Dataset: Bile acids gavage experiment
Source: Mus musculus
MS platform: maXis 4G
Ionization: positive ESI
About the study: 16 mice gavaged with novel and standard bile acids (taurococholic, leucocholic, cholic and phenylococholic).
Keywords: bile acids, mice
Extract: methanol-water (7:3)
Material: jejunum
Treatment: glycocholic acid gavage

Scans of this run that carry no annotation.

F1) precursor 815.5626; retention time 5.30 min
353.2474 100
371.2571 97
389.2681 68
407.2794 55
390.2650 26
354.2505 24
408.2801 23
355.2652 16
373.2809 11
464.2823 11
335.2346 10
391.2783 9
465.2842 9
245.1570 8
157.1032 8
136.0793 7
317.2216 7
241.1328 7

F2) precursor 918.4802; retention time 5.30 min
500.3005 100
482.2916 94
464.2798 89
522.2839 74
299.1657 52
388.2096 41
465.2888 36
161.0917 31
544.2522 30
516.2801 30
228.1335 29
414.1530 29
415.1519 28
517.3204 28
407.2711 26
743.3163 25
371.2038 25
459.2574 25

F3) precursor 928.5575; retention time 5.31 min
522.2846 100
464.2758 39
504.2731 32
523.2864 31
500.3036 18
465.2869 18
482.2901 17
414.1590 14
524.2825 11
299.1703 11
501.3085 11
527.2399 11
466.2823 9
228.1251 8
186.0887 8
354.2671 7
161.0894 7
371.2540 6

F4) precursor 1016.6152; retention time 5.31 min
464.2819 100
500.3039 68
482.2904 45
522.2846 37
465.2826 32
501.3102 29
483.2910 28
498.2859 23
480.2799 14
486.2755 12
120.0804 11
466.2792 10
520.2652 10
462.2709 9
433.3346 8
1000.6039 8
999.5742 7
462.2189 7

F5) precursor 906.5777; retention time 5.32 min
464.2817 100
482.2917 34
465.2835 28
500.3033 18
483.2932 8
502.2961 5
501.2894 5
466.2905 4

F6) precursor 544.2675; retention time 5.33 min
544.2689 100
462.2036 13
542.2601 10
453.2972 7
271.1982 7
463.1920 7
251.1299 6
164.0223 6
117.0644 5
120.0788 5
245.9880 5
300.2034 5
265.1927 5
181.0873 5
442.2256 5
290.0542 5
144.0157 5
163.1074 5

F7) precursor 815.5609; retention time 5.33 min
373.2708 100
355.2589 42
374.2766 24
389.2663 19
407.2745 16
371.2538 13
353.2497 11
356.2648 9
390.2722 7
391.2858 6
372.2623 5
408.2761 5
464.2886 5
392.2868 4
354.2514 4
375.2782 4

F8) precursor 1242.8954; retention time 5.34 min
426.3177 100
817.5795 90
818.5827 36
373.2718 30
834.6041 26
427.3218 24
374.2721 16
835.6134 14
819.5858 12
424.3041 9
839.5615 8
391.2778 7
428.3186 6
799.5598 5
431.2680 5
836.6180 5
522.2821 4
464.2794 4

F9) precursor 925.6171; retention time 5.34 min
464.2785 100
500.3025 78
922.0032 64
482.2895 52
501.3020 41
522.2839 34
465.2827 32
483.2940 25
923.0092 22
480.2724 18
517.3289 17
498.2798 14
463.2572 8
462.2567 8
481.2733 8
518.3300 8
504.2675 7
373.2713 6

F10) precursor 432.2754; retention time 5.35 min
432.2741 100
198.0996 12
123.1195 11
197.1266 11
356.2632 11
209.1425 11
107.0911 10
91.0583 9
147.1099 9
158.1120 9
199.1506 9
135.1162 8
165.0954 8
411.2463 8
121.1082 8
113.0557 7
227.1871 7
242.0549 7

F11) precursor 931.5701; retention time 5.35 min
522.2849 100
523.2891 30
524.2844 14
504.2722 14
505.2704 7
373.2755 6
465.2811 6
526.3710 6
486.2673 6
464.2820 6
355.2600 6
397.2703 5
118.0877 5
522.2292 4
520.2656 4
484.2774 4
527.3770 3
519.2643 3

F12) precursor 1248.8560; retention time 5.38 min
839.5609 100
840.5648 55
818.5820 51
819.5833 43
426.3178 36
427.3205 29
835.6080 25
431.2726 25
836.6119 24
817.5792 20
841.5667 16
820.5884 13
428.3237 11
834.6065 11
837.6120 9
432.2755 8
373.2700 8
374.2724 6

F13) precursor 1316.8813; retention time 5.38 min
500.3005 100
908.5942 36
501.3022 29
909.5933 23
482.2917 16
464.2798 12
502.2972 10
910.5990 10
498.3393 8
483.2942 5
818.5736 4
373.2629 3
498.2851 3

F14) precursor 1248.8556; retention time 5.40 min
839.5623 100
840.5660 57
818.5850 53
426.3190 40
819.5878 39
427.3218 32
431.2743 29
835.6096 25
836.6134 22
817.5809 21
841.5718 17
820.5912 14
428.3244 10
373.2714 10
834.6080 9
837.6183 8
374.2754 7
432.2765 7

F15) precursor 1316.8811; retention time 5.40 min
500.3026 100
908.5921 34
501.3075 19
909.5958 18
482.2888 17
502.3011 9
464.2830 9
910.5913 8
817.5820 6
498.3395 6
483.2933 5
373.2704 4
503.3079 4

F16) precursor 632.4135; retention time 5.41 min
355.2607 100
373.2733 41
356.2637 27
465.2436 11
374.2722 11
431.2744 8
375.2802 4
391.2873 4
245.1535 4
466.2470 3
357.2744 3

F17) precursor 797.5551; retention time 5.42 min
355.2611 100
373.2722 59
356.2697 26
374.2754 15
389.2705 9
337.2522 5
353.2505 4
357.2686 3
391.2443 3

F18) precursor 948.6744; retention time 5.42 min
540.3879 100
132.1001 93
541.3896 51
540.3362 32
373.2786 20
504.3144 17
505.3106 15
522.3184 14
486.2998 12
486.2713 11
518.3223 10
542.3996 10
541.3281 9
544.2625 8
523.3203 7
556.2629 6
539.2686 5
538.2522 5

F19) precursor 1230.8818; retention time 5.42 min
818.5851 100
373.2716 70
817.5820 60
819.5881 50
374.2754 41
355.2616 22
800.5739 15
820.5922 13
356.2637 11
799.5717 10
375.2782 9
391.2820 8
801.5762 7
392.2862 5
782.5634 4

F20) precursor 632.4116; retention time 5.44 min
355.2612 100
373.2719 55
356.2649 23
465.2523 11
374.2705 6
632.4172 5
227.1801 5
337.2547 5
319.2415 4
389.2686 4
419.7713 4
255.2178 4
104.1125 3
437.7574 3
483.2679 3
207.1036 3
357.2720 3
426.1744 3

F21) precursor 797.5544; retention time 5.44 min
355.2614 100
373.2715 60
391.2462 23
356.2641 11
374.2750 10
392.2484 6
371.2539 4
337.2432 4
389.2595 3

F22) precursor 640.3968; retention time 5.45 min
355.2628 100
373.2706 38
356.2639 19
374.2713 9
431.3157 6
189.1268 6
429.3187 6
337.2493 6
177.1281 5
177.0901 5
400.1241 4
447.2012 4
426.3193 4
123.1146 4
217.1002 4
140.0681 4
426.2078 4
336.2860 4

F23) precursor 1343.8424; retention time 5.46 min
839.5705 100
840.5734 41
522.2847 14
841.5791 10
523.2937 8
431.2775 6
931.5756 6
524.2891 5
842.5655 5
932.6133 4
426.3186 4
930.5699 4

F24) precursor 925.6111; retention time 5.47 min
922.0060 100
500.3027 97
464.2806 71
522.2854 57
482.2889 48
923.0234 34
465.2845 23
462.2594 20
498.2907 20
480.2760 19
483.2926 17
517.3241 15
501.3082 15
924.0017 13
481.2847 10
373.2717 10
520.2664 9
502.3121 9

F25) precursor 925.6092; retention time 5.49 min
922.0125 100
500.3016 97
464.2812 59
482.2921 49
522.2835 35
462.2645 28
480.2769 27
922.9973 22
355.2695 19
501.3035 17
517.3368 15
465.2906 15
518.3392 12
498.2806 11
908.5953 10
483.2925 10
484.3019 9
462.3263 8

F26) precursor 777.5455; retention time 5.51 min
369.2600 100
370.2624 25
367.2419 21
774.4692 10
775.4572 8
368.2513 5
136.0804 4
355.2664 4

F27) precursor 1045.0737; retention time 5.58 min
488.2574 100
559.3082 37
317.1920 33
175.1173 33
431.2362 29
489.2685 18
672.3599 18
490.2603 12
914.5048 12
1045.0852 12
489.2332 12
802.4324 11
246.1519 11
484.2675 9
933.5000 9
861.4774 9
761.4330 8
357.2738 8

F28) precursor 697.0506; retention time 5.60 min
488.2546 100
559.2968 74
242.1468 41
672.3696 39
489.2605 26
243.1323 22
484.2707 20
560.2874 16
143.0807 14
246.1561 13
431.2304 13
355.2364 13
356.2290 12
197.1267 11
673.3892 10
86.0995 8
201.0845 8
317.1888 7

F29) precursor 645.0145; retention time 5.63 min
415.3154 100
416.3235 40
397.3185 18
434.3341 15
417.3290 10
385.2115 10
173.0760 10
398.3002 9
413.3020 9
244.1105 9
185.1316 9
242.1470 9
628.3031 8
356.2324 8
473.3147 8
470.2939 8
142.9405 7
554.2528 7

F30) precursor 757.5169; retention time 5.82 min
299.1367 100
475.1682 46
337.2362 28
338.2372 11
184.0739 11
300.1372 7
583.2626 4
287.1395 4
443.2786 3

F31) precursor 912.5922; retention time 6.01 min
490.2901 100
491.2923 30
431.2104 18
104.1062 11
492.2980 6
437.1922 6
129.1035 4
163.1532 4
359.2709 3
486.1364 3
86.0984 3
491.2332 3
499.2403 3
734.1831 3

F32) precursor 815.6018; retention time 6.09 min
369.2766 100
387.2866 65
370.2799 30
388.2909 19
337.2491 9
357.2787 7
405.2980 4
371.2830 4

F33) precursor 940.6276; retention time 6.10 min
518.3209 100
519.3250 26
516.3000 14
184.0733 13
104.1065 5
520.3367 4
517.3079 4
500.3135 3

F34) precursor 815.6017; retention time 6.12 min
369.2768 100
387.2875 76
370.2792 28
388.2908 14
337.2506 10
357.2762 7
405.2972 7
371.2825 4
319.2384 3
389.2949 3
358.2791 3

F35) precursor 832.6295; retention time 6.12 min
387.2874 100
369.2777 65
440.3351 34
388.2911 23
405.2978 20
370.2822 19
445.2909 11
441.3353 10
423.3090 10
410.2603 8
443.2734 5
406.3017 5
389.2894 3
437.1963 3
357.2689 3
371.2812 3

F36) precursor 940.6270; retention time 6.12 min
518.3228 100
519.3250 31
184.0731 15
516.3023 11
104.1088 5
520.3212 5
517.3043 3

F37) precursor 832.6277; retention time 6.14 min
387.2878 100
369.2778 67
388.2921 28
440.3365 28
370.2801 24
405.2989 19
445.2917 18
441.3418 7
389.2940 6
423.3087 6
437.1864 5
406.3032 5
410.2691 5
299.2561 4
443.2757 4

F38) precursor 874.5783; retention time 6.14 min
452.2752 100
311.2578 36
453.2809 34
434.2606 21
312.2584 8
447.2982 7
454.2899 6
216.0652 6
104.1031 5
391.2215 5
448.3117 5
446.3044 5
466.2928 5
454.3296 5
453.1833 4
516.3062 4
392.2170 4
540.2966 4

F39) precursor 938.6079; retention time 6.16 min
516.3043 100
517.3079 24
518.3221 12
104.1083 9
457.2337 9

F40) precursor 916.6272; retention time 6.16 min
494.3218 100
495.3234 25
184.0717 13
104.1071 5
496.3275 5
476.3098 3

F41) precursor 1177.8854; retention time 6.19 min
357.2766 100
785.5909 64
375.2865 51
786.5961 30
358.2791 24
787.5952 8
376.2910 8
767.5795 7
494.3307 7
393.2981 6
768.5823 5
516.3022 4
495.3260 4

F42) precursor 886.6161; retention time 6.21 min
494.3229 100
495.3252 29
184.0728 12
104.1082 5
496.3260 5
476.3114 3

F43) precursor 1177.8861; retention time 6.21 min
357.2776 100
785.5912 44
375.2888 43
358.2821 27
786.5955 25
376.2908 13
787.6030 6
393.2990 6
768.5955 3
767.5773 3

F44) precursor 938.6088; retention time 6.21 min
516.3040 100
517.3062 22
104.1077 12
457.2321 11
518.3162 9
184.0712 6
542.3189 5
494.3226 4

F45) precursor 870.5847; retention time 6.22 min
337.2714 100
478.2890 27
338.2743 22
479.2933 8
339.2799 3

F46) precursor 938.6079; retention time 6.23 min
516.3041 100
517.3086 33
104.1067 15
457.2273 10
518.3173 6
494.3203 5
495.3314 3
337.2737 3

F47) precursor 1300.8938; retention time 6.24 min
516.3083 100
517.3053 23
517.2634 11
104.1071 10
494.3264 10
478.2945 8
518.2961 7
456.2930 5
522.2663 5
337.2691 4
762.4212 4
703.3931 4
911.7539 4
1298.4668 4
711.3433 4
553.3301 4

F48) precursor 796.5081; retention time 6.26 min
516.3046 100
104.1076 38
457.2279 38
517.3049 29
518.3113 14
458.2326 7
184.0740 5
105.1107 5
146.9845 4
542.3121 3

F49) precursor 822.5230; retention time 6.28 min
542.3197 100
483.2460 38
543.3228 29
146.9814 13
484.2512 13
544.3259 6
337.2731 4

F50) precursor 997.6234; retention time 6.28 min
520.3375 100
184.0724 74
521.3424 22
482.3203 19
542.3200 7
522.3467 4
494.3224 4
104.1077 3
483.3257 3

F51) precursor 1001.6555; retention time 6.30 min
520.3374 100
184.0720 93
521.3398 39
482.3225 35
1001.6602 13
483.3213 10
522.3421 8
542.3206 7
185.0771 7
566.3171 6
104.1068 5
385.2707 4
478.2934 4

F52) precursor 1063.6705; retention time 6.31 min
184.0724 100
542.3182 70
520.3359 69
544.3371 67
1063.6702 27
521.3423 20
545.3406 18
543.3199 17
1061.6534 11
483.2454 8
566.3162 7
185.0758 6
546.3430 4

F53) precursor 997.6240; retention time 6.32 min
520.3366 100
184.0725 53
521.3398 28
522.3421 5
185.0747 4

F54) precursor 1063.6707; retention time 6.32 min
184.0715 100
544.3384 68
542.3181 59
520.3389 59
1063.6793 33
545.3394 18
521.3438 15
543.3257 13
590.3179 11
1061.6599 10
483.2486 6
478.2923 6
566.3201 6
185.0738 5
522.3400 5
584.3781 4
567.3171 4
546.3388 4

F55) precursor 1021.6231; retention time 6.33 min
544.3363 100
184.0723 95
545.3387 30
542.3193 30
520.3362 14
543.3228 10
483.2513 6
546.3480 5
521.3405 3

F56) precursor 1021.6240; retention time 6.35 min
520.3367 100
521.3398 30
542.3181 26
544.3364 16
184.0725 12
543.3224 7
522.3434 6
104.1069 5
545.3414 4

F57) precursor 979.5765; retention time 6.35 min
502.2907 100
478.2892 76
361.2690 34
503.2897 29
337.2712 27
484.2805 27
479.2989 22
500.2724 21
460.2798 17
542.3219 14
488.2635 10
362.2740 10
216.0602 10
520.3383 9
338.2742 7
504.2985 7
104.1106 7
501.2763 6

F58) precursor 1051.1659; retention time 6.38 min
520.3340 100
521.3402 65
542.3169 43
522.3447 21
544.3326 20
1039.6691 18
1040.6796 13
526.2883 11
568.3308 11
545.3347 10
569.3449 9
543.3203 9
566.3166 8
523.3409 5
570.3419 5
546.3393 4
590.3140 3

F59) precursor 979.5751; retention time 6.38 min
478.2885 100
502.2894 93
361.2692 51
544.3325 44
136.0764 39
488.2607 36
520.3371 32
337.2716 31
503.2964 29
543.3191 25
542.3180 24
356.1869 23
479.2946 20
504.3041 19
484.2870 17
302.1356 16
460.2777 16
362.2749 15

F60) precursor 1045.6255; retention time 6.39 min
520.3364 100
521.3401 62
522.3430 27
544.3364 17
1041.6761 14
184.0718 12
542.3190 11
104.1079 9
568.3345 9
523.3451 6
1042.6820 6
545.3392 4
1040.6731 4

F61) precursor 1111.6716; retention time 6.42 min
544.3386 100
568.3378 91
542.3207 58
590.3203 42
1111.6709 33
569.3387 30
520.3441 29
566.3170 27
545.3403 26
1109.6594 23
104.1070 21
543.3303 14
184.0722 12
567.3254 11
570.3546 10
521.3427 9
671.4430 8
591.3266 7

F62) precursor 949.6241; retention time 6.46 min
496.3366 100
184.0719 95
497.3409 23
185.0761 4
498.3419 4

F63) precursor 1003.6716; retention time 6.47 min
184.0726 100
496.3383 90
518.3201 43
508.3369 38
497.3397 31
1003.6760 18
519.3245 14
509.3453 11
991.6772 11
498.3423 7
459.2436 6
506.3594 6
992.6710 5
185.0760 5
104.1077 5
520.3338 4
542.3196 4
521.3403 4

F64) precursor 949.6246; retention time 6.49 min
184.0727 100
496.3386 91
497.3419 22
518.3193 6
185.0778 5
498.3419 5

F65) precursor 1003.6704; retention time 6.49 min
184.0726 100
496.3356 76
518.3206 52
497.3431 27
508.3378 23
1003.6711 11
519.3216 10
104.1066 9
991.6775 9
506.3563 9
520.3443 8
544.3341 7
498.3425 6
459.2410 5
507.3617 5
185.0748 5
509.3358 5
542.3230 4

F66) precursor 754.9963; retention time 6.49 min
184.0725 100
496.3347 97
518.3179 88
497.3406 28
519.3232 26
459.2450 16
520.3262 7
185.0733 6
478.3267 5
104.1105 4
86.0986 3
498.3478 3

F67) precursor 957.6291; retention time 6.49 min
184.0722 100
496.3360 81
497.3398 20
518.3221 7
185.0760 6
498.3403 3
478.3221 3

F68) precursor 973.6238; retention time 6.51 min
518.3183 100
520.3373 97
184.0726 47
521.3422 30
496.3387 27
519.3201 23
459.2439 10
497.3414 8
104.1079 8
454.2924 5
522.3485 4
460.2512 3
520.2677 3

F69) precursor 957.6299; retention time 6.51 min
184.0729 100
496.3361 86
518.3199 26
497.3396 20
508.3385 14
519.3215 11
454.2827 10
313.2687 8
506.3621 7
363.2833 6
498.3441 6
520.3218 4
186.0772 4
185.0794 3
476.2727 3

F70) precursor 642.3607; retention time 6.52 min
339.2881 100
188.0917 52
558.3185 29
151.0718 24
140.0742 19
122.0587 18
340.2881 16
540.2997 14
220.0314 10
189.0999 10
283.0126 8
152.0717 7
184.0715 7
294.0728 6
206.0997 6
213.1141 6
134.0612 5
170.0756 5

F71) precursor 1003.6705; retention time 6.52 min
546.3530 100
496.3353 79
547.3563 60
518.3179 45
497.3405 41
454.2922 21
184.0728 19
542.3127 15
520.3347 15
548.3691 13
544.3291 13
519.3162 11
545.3329 10
476.2745 9
498.3501 8
509.3382 8
521.3469 7
568.3337 7

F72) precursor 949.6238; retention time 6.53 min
496.3369 100
184.0726 60
497.3399 24
498.3422 4
185.0761 4

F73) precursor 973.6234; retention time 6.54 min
520.3363 100
518.3196 91
519.3235 30
521.3416 29
184.0720 18
454.2889 11
496.3390 9
459.2469 9
104.1061 5
313.2729 5
476.2658 4
502.3305 4
522.3522 4
542.3151 4
497.3312 3
436.2813 3

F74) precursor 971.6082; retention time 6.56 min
518.3193 100
519.3219 25
496.3354 23
104.1080 10
520.3336 10
459.2446 7
497.3365 5
